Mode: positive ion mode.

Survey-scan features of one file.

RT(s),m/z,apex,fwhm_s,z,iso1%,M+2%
1519,317.241,5.3e5,16,-,-,-
1519,217.180,4.6e5,32,-,-,-
1519,195.993,3.6e5,32,-,-,-
1519,263.012,2.1e5,28,-,-,-
1519,286.274,2.0e5,35,-,-,-
1519,182.190,1.7e5,22,-,-,-
1522,229.141,9.0e5,32,-,-,-
1522,145.439,8.6e5,16,-,-,-
1522,391.284,7.9e5,123,-,-,-
1522,214.090,6.9e5,91,-,-,-
1522,199.029,6.0e5,19,-,-,-
1522,283.227,5.2e5,88,-,-,-
1522,269.247,4.9e5,19,-,-,-
1522,239.162,4.7e5,13,-,-,-
1522,272.222,3.2e5,41,-,-,-
1522,267.232,3.2e5,60,-,-,-
1522,230.211,3.2e5,50,-,-,-
1522,235.169,2.9e5,13,-,-,-
1522,307.190,2.5e5,25,-,-,-
1522,305.209,2.0e5,41,-,-,-
1522,158.003,2.0e5,38,-,-,-
1526,473.225,1.0e6,158,-,-,-
1526,279.159,8.7e5,35,-,-,-
1526,214.003,8.1e5,28,-,-,-
1526,283.149,8.0e5,13,-,-,-
1526,313.143,6.6e5,9,-,-,-
1526,173.030,5.3e5,28,-,-,-
1526,217.003,5.2e5,19,-,-,-
1526,286.238,4.5e5,88,-,-,-
1526,293.175,4.3e5,44,-,-,-
1526,200.996,4.1e5,16,-,-,-
1526,199.975,3.6e5,79,-,-,-
1526,244.191,3.1e5,148,-,-,-
1526,281.247,2.7e5,50,-,-,-
1526,243.195,2.7e5,44,-,-,-
1526,370.332,2.5e5,28,-,-,-
1526,263.198,2.5e5,38,-,-,-
1526,211.004,2.5e5,19,-,-,-
1526,272.258,2.2e5,63,-,-,-
1526,231.116,1.7e5,25,-,-,-
1526,237.938,1.4e5,32,-,-,-
1529,227.201,1.2e6,22,1,18,-
1529,273.167,8.1e5,25,-,-,-
1529,241.216,7.0e5,25,-,-,-
1529,255.232,6.9e5,41,-,-,-
1529,549.235,5.7e5,16,-,-,-
1529,300.253,4.0e5,72,-,-,-
1529,295.188,3.7e5,16,-,-,-
1529,172.977,3.6e5,57,-,-,-
1529,181.014,2.9e5,32,-,-,-
1529,217.106,2.4e5,54,-,-,-
1529,437.308,2.0e5,19,-,-,-
1532,282.910,8.8e5,19,1,27,-
1532,239.225,6.5e5,19,-,-,-
1532,295.190,4.1e5,16,-,-,-
1532,249.183,3.4e5,22,-,-,-
1532,271.227,3.3e5,13,-,-,-
1532,225.185,3.2e5,44,-,-,-
1532,262.180,2.9e5,47,-,-,-
1532,300.144,2.6e5,164,-,-,-
1532,225.987,2.4e5,69,-,-,-
1532,198.017,2.2e5,32,-,-,-
1532,238.201,2.1e5,38,-,-,-
1532,228.196,2.0e5,41,-,-,-
1535,296.185,7.4e5,19,-,-,-
1535,324.216,7.2e5,9,-,-,-
1535,139.580,7.0e5,28,-,-,-
1535,158.961,3.3e5,63,-,-,-
1538,352.248,9.5e5,16,-,-,-
1538,205.086,8.3e5,19,-,-,-
1538,474.064,7.0e5,19,-,-,-
1538,150.571,6.9e5,22,-,-,-
1538,337.212,5.0e5,16,-,-,-
1538,229.583,4.8e5,13,-,-,-
1538,331.885,3.0e5,19,-,-,-
1538,517.313,2.5e5,22,-,-,-
1541,310.199,6.7e5,13,-,-,-
1541,150.572,4.5e5,13,-,-,-
1541,301.143,3.7e5,19,-,-,-
1541,379.084,3.6e5,13,-,-,-
1541,205.085,3.5e5,16,-,-,-
1541,149.023,3.5e5,41,-,-,-
1541,201.975,1.8e5,22,-,-,-
1544,208.069,9.1e5,19,-,-,-
1544,310.200,7.3e5,22,1,34,-
1544,369.129,6.4e5,13,-,-,-
1544,289.652,6.4e5,16,-,-,-
1544,422.111,5.8e5,19,-,-,-
1544,190.050,5.6e5,25,-,-,-
1544,396.087,4.8e5,22,-,-,-
1544,310.196,4.6e5,16,-,-,-
1544,193.102,4.6e5,16,-,-,-
1544,366.227,4.6e5,28,-,-,-
1544,379.223,3.3e5,19,-,-,-
1544,327.632,3.3e5,16,-,-,-
1544,381.084,2.6e5,25,-,-,-
1544,541.350,2.5e5,19,-,-,-
1544,149.022,2.0e5,19,-,-,-
1548,139.579,1.1e6,22,-,-,-
1548,296.186,1.1e6,16,-,-,-
1548,280.161,8.5e5,25,-,-,-
1548,229.583,6.6e5,19,2,24,-
1548,337.212,6.4e5,13,-,-,-
1548,302.139,5.4e5,16,-,-,-
1548,317.113,5.0e5,19,-,-,-
1548,395.128,4.3e5,19,-,-,-
1548,359.205,4.3e5,16,-,-,-
1548,140.082,3.2e5,19,-,-,-
1548,300.253,3.1e5,25,-,-,-
1548,140.081,2.3e5,16,-,-,-
1548,306.117,2.2e5,16,-,-,-
1551,317.115,9.5e5,19,-,-,-
1551,209.070,4.5e5,13,-,-,-
1551,230.581,3.3e5,19,-,-,-
1551,208.069,3.1e5,22,-,-,-
1551,145.440,2.9e5,25,-,-,-
1554,226.012,3.8e5,32,-,-,-
1554,217.003,3.6e5,35,-,-,-
1554,210.067,2.9e5,25,-,-,-
1554,293.209,2.4e5,35,-,-,-
1557,420.319,1.2e6,50,-,-,-
1557,273.167,8.8e5,16,-,-,-
1557,282.910,7.9e5,60,-,-,-
1557,286.238,3.9e5,57,-,-,-
1557,303.884,3.9e5,57,-,-,-
1557,288.253,3.7e5,233,-,-,-
1557,314.269,3.5e5,44,-,-,-
1557,213.110,2.2e5,16,-,-,-
1557,203.971,2.0e5,76,-,-,-
1560,199.988,1.2e6,22,-,-,-
1560,182.985,1.0e6,57,-,-,-
1560,293.175,7.0e5,28,-,-,-
1560,201.976,5.3e5,41,-,-,-
1560,245.993,4.1e5,22,-,-,-
1560,286.906,3.3e5,82,-,-,-
1560,299.258,3.1e5,69,-,-,-
1560,191.978,3.0e5,91,-,-,-
1560,315.178,2.9e5,32,-,-,-
1560,317.193,2.5e5,32,-,-,-
1560,186.058,1.6e5,19,-,-,-
1563,406.138,7.2e5,13,-,-,-
1563,317.241,7.0e5,44,-,-,-
1563,297.082,6.9e5,13,-,-,-
1563,299.062,6.6e5,13,-,-,-
1563,214.004,5.2e5,38,-,-,-
1563,292.084,4.0e5,117,-,-,-
1563,173.030,3.5e5,25,-,-,-
1563,311.258,3.4e5,50,-,-,-
1563,269.247,2.7e5,19,-,-,-
1563,327.251,2.1e5,16,-,-,-
1563,271.964,2.0e5,22,-,-,-
1563,253.180,1.8e5,25,-,-,-
1563,285.279,1.7e5,38,-,-,-
1563,245.078,1.5e5,22,-,-,-
1563,141.983,1.3e5,25,-,-,-
1567,182.984,9.1e5,32,-,-,-
1567,241.216,7.5e5,25,-,-,-
1567,356.298,5.2e5,69,-,-,-
1567,384.311,5.1e5,25,-,-,-
1567,217.180,4.7e5,28,-,-,-
1567,215.125,3.5e5,82,-,-,-
1567,257.247,3.1e5,91,-,-,-
1567,181.014,2.9e5,28,-,-,-
1567,247.658,2.9e5,35,-,-,-
1567,223.169,2.0e5,28,-,-,-
1570,300.217,1.3e6,22,-,-,-
1570,255.195,1.1e6,16,-,-,-
1570,169.977,9.0e5,32,-,-,-
1570,213.185,8.6e5,44,-,-,-
1570,277.965,7.5e5,60,-,-,-
1570,331.209,6.4e5,54,-,-,-
1570,305.172,5.8e5,13,-,-,-
1570,230.211,4.3e5,38,-,-,-
1570,204.967,4.1e5,47,-,-,-
1570,235.014,2.7e5,47,-,-,-
1570,279.232,2.7e5,32,-,-,-
1570,330.264,2.4e5,72,-,-,-
1570,184.961,2.3e5,35,-,-,-
1570,196.017,2.2e5,22,-,-,-
1570,211.004,1.9e5,25,-,-,-
1573,722.506,7.5e5,16,-,-,-
1573,239.225,6.6e5,35,-,-,-
1573,225.185,5.3e5,19,-,-,-
1573,226.012,4.2e5,35,-,-,-
1573,419.087,3.3e5,202,-,-,-
1573,223.064,2.9e5,79,-,-,-
1573,331.029,2.5e5,91,-,-,-
1573,244.227,2.4e5,107,-,-,-
1573,336.311,1.9e5,60,-,-,-
1576,184.985,1.2e6,19,-,-,-
1576,391.284,7.0e5,28,-,-,-
1576,380.279,6.9e5,16,-,-,-
1576,254.211,6.6e5,19,-,-,-
1576,435.368,2.9e5,13,-,-,-
1576,461.363,2.9e5,16,-,-,-
1576,235.169,2.1e5,35,-,-,-
1579,678.479,1.3e6,16,1,43,-
1579,634.453,1.2e6,19,1,42,-
1579,241.216,9.2e5,25,-,-,-
1579,169.977,8.7e5,13,-,-,-
